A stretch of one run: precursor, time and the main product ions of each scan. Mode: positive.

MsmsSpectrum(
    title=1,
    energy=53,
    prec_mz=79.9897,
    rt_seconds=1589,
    ms2=[(50.8488, 69), (55.2360, 67), (67.1138, 90), (76.3355, 100)]
)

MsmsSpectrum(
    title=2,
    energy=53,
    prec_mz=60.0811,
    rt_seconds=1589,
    ms2=[(60.0447, 4), (60.0560, 1), (60.0811, 100)]
)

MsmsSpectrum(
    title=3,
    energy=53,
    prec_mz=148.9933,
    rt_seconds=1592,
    ms2=[(92.0026, 73), (97.0990, 46), (107.9674, 100)]
)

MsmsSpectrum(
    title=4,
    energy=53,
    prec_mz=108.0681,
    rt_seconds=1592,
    ms2=[(62.9999, 100), (66.0337, 17), (71.0872, 17), (72.0808, 18)]
)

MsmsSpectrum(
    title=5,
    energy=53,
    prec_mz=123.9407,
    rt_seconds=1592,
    ms2=[(77.0912, 100), (81.0528, 31), (83.0602, 26), (92.0020, 25)]
)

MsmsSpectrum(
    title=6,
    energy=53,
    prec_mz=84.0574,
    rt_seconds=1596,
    ms2=[(56.0499, 100), (74.0469, 54), (81.0964, 64)]
)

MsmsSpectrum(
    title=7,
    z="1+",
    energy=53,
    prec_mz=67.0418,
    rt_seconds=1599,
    ms2=[(52.7552, 100), (61.9198, 99)]
)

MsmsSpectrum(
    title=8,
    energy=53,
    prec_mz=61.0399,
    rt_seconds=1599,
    ms2=[(59.5588, 12), (61.0286, 38), (61.0399, 93), (61.0779, 14), (61.0845, 100)]
)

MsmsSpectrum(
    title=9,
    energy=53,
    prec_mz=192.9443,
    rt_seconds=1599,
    ms2=[(56.7799, 53), (65.8043, 42), (67.3460, 45), (73.6657, 57), (74.4071, 73), (74.5848, 51), (77.8531, 50), (100.6184, 52), (141.2416, 58), (152.0652, 100)]
)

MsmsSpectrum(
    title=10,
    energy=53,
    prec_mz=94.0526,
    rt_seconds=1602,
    ms2=[(52.0185, 100), (56.0306, 60), (92.0021, 71)]
)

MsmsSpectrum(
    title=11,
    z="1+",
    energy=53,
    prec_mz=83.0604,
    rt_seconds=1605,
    ms2=[(64.0196, 30), (83.0605, 100)]
)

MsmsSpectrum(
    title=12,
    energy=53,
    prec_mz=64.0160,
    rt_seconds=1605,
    ms2=[(50.5019, 37), (52.3259, 32), (52.5135, 33), (62.2273, 36), (64.0184, 100)]
)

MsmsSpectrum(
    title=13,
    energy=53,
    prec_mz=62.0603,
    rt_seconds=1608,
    ms2=[(52.9851, 9), (54.6120, 10), (54.6434, 11), (57.1722, 10), (58.3160, 10), (62.0603, 100)]
)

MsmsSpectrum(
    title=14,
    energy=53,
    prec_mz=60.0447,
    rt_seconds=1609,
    ms2=[(60.0447, 6), (60.0560, 1), (60.0811, 100)]
)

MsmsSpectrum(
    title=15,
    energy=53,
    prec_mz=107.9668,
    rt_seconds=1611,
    ms2=[(62.9998, 100), (72.0811, 26)]
)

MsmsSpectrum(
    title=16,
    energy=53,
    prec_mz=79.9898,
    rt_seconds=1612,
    ms2=[(53.2623, 100), (55.7004, 97), (57.2595, 94), (76.0223, 94)]
)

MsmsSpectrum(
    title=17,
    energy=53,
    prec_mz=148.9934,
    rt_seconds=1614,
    ms2=[(55.8971, 54), (92.0002, 79), (92.0051, 81), (107.9669, 100)]
)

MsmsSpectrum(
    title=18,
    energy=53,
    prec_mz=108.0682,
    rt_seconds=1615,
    ms2=[(56.0137, 16), (62.9999, 100), (64.0810, 17), (67.0418, 20), (72.0809, 27)]
)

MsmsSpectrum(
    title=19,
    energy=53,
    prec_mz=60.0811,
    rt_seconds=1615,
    ms2=[(60.0448, 6), (60.0560, 2), (60.0811, 100)]
)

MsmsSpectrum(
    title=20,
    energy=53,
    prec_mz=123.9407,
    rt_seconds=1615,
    ms2=[(59.0679, 23), (68.8961, 27), (77.0913, 100), (82.9452, 33), (90.9406, 27), (92.0018, 34), (115.9465, 27)]
)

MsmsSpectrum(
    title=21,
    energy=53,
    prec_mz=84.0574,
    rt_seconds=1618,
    ms2=[(53.1967, 38), (54.5822, 34), (56.0499, 100)]
)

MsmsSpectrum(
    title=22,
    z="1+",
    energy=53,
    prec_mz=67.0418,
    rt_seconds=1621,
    ms2=[(52.3618, 85), (53.4930, 85), (57.7361, 81), (59.2526, 80), (59.6450, 100), (63.6476, 78)]
)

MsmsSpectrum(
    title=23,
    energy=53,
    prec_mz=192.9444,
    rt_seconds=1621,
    ms2=[(50.7005, 70), (51.3205, 67), (58.1931, 82), (75.0955, 77), (101.1410, 80), (192.9452, 100)]
)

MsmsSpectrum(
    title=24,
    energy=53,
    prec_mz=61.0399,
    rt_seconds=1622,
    ms2=[(51.8518, 14), (53.0431, 14), (61.0400, 100)]
)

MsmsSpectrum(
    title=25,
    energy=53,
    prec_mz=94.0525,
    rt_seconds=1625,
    ms2=[(52.0185, 79), (53.0264, 47), (85.0199, 47), (94.0526, 100)]
)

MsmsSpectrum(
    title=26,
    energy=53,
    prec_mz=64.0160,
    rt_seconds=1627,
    ms2=[(64.0185, 100)]
)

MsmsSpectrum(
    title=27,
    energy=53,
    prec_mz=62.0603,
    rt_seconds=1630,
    ms2=[(61.2532, 10), (62.0603, 100)]
)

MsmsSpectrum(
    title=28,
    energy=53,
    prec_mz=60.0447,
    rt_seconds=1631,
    ms2=[(60.0447, 6), (60.0560, 1), (60.0811, 100)]
)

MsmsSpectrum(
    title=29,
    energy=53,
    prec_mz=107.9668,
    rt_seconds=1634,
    ms2=[(62.9999, 100), (66.0339, 18), (92.0040, 56), (102.9489, 16)]
)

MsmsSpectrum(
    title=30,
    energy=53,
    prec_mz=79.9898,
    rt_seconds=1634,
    ms2=[(60.9895, 100)]
)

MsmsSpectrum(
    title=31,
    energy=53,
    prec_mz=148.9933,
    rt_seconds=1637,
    ms2=[(50.5711, 77), (58.7607, 67), (61.0979, 68), (77.3504, 81), (107.9667, 100)]
)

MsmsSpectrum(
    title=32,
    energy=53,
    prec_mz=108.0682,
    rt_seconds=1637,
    ms2=[(53.0271, 18), (62.9998, 100), (72.0809, 31), (92.0009, 33), (92.0794, 18)]
)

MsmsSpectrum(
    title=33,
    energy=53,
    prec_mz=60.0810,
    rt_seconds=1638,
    ms2=[(60.0447, 6), (60.0559, 1), (60.0811, 100)]
)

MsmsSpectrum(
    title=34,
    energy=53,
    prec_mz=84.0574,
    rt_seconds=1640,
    ms2=[(56.0498, 100), (68.8360, 34)]
)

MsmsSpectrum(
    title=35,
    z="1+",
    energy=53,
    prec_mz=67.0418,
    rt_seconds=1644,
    ms2=[(50.8720, 100), (59.1264, 99)]
)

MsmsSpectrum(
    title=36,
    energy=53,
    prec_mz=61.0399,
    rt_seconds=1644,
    ms2=[(50.0520, 11), (61.0399, 100)]
)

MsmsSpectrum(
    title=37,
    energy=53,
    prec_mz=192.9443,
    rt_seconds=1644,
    ms2=[(53.4088, 54), (74.8236, 56), (86.6621, 51), (104.0297, 52), (152.0661, 100), (172.6226, 53)]
)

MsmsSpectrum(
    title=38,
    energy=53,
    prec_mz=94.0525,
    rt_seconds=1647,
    ms2=[(52.0187, 100), (53.4533, 52), (57.3528, 52), (84.0385, 53)]
)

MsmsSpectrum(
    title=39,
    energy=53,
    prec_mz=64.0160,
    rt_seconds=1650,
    ms2=[(64.0184, 100)]
)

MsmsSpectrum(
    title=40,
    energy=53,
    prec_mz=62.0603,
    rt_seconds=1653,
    ms2=[(56.6520, 6), (62.0603, 100)]
)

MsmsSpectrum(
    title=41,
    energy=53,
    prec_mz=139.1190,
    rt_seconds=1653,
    ms2=[(92.1103, 100), (121.0394, 31), (126.8565, 16)]
)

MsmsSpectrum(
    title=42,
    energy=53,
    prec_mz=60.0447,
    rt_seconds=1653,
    ms2=[(60.0447, 7), (60.0559, 1), (60.0811, 100)]
)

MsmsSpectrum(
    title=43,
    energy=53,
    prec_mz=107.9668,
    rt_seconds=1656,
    ms2=[(62.9999, 100), (72.0807, 31), (92.0014, 43), (105.0284, 16)]
)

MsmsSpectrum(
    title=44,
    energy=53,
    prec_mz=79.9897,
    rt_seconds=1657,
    ms2=[(52.2381, 100), (53.0019, 87), (66.5874, 96), (66.7555, 95)]
)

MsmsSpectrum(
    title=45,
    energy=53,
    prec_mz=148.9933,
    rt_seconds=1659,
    ms2=[(57.8658, 76), (68.6780, 100), (82.2975, 92), (111.1867, 85), (129.9188, 97), (144.2314, 91)]
)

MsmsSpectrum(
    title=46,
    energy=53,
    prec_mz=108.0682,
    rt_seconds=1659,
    ms2=[(62.9999, 100), (92.0038, 46)]
)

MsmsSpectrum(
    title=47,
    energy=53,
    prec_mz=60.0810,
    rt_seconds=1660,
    ms2=[(60.0447, 8), (60.0811, 100)]
)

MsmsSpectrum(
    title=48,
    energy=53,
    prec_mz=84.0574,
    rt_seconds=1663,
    ms2=[(56.0497, 100), (59.2746, 23), (76.2685, 35)]
)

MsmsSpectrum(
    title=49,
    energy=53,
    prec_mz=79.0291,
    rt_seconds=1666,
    ms2=[(52.0186, 100), (79.0293, 8)]
)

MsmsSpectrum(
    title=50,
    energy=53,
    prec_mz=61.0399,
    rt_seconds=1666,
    ms2=[(56.7448, 9), (57.4437, 8), (59.1428, 9), (61.0399, 100)]
)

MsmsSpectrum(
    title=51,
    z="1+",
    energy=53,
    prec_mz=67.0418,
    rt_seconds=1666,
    ms2=[(56.5078, 100)]
)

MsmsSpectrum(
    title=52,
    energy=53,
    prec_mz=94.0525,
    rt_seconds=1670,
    ms2=[(51.9815, 44), (52.0186, 100), (94.0529, 71)]
)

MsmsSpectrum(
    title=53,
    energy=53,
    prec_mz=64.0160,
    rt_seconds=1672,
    ms2=[(52.4161, 51), (54.7682, 54), (64.0185, 100)]
)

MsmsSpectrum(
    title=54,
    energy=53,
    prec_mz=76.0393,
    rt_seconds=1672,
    ms2=[(58.0655, 100), (59.1345, 14), (59.6841, 12)]
)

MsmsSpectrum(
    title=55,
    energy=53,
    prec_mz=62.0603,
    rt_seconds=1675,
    ms2=[(62.0603, 100)]
)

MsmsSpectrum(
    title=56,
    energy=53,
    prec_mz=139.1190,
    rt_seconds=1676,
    ms2=[(74.0868, 23), (92.0009, 73), (92.1103, 100), (121.0400, 33)]
)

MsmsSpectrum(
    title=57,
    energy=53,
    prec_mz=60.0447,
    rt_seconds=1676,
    ms2=[(60.0447, 9), (60.0811, 100)]
)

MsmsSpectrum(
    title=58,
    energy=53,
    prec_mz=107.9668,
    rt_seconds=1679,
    ms2=[(62.9999, 100), (67.0419, 15), (72.0808, 19), (92.0013, 48)]
)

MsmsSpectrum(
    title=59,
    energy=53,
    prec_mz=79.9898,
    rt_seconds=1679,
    ms2=[(52.0186, 74), (53.0026, 100), (72.5087, 73)]
)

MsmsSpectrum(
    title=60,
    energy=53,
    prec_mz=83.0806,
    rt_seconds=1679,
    ms2=[(52.0179, 66), (74.0965, 100)]
)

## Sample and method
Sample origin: Mus musculus
Mass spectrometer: Thermo Q Exactive Orbitrap
Treatment: vehicle (saline)
Material: duodenum intestinal content
Time: 4 h after injection
This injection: treatment group: Vehicle; sample source: Intestinal content
Dataset: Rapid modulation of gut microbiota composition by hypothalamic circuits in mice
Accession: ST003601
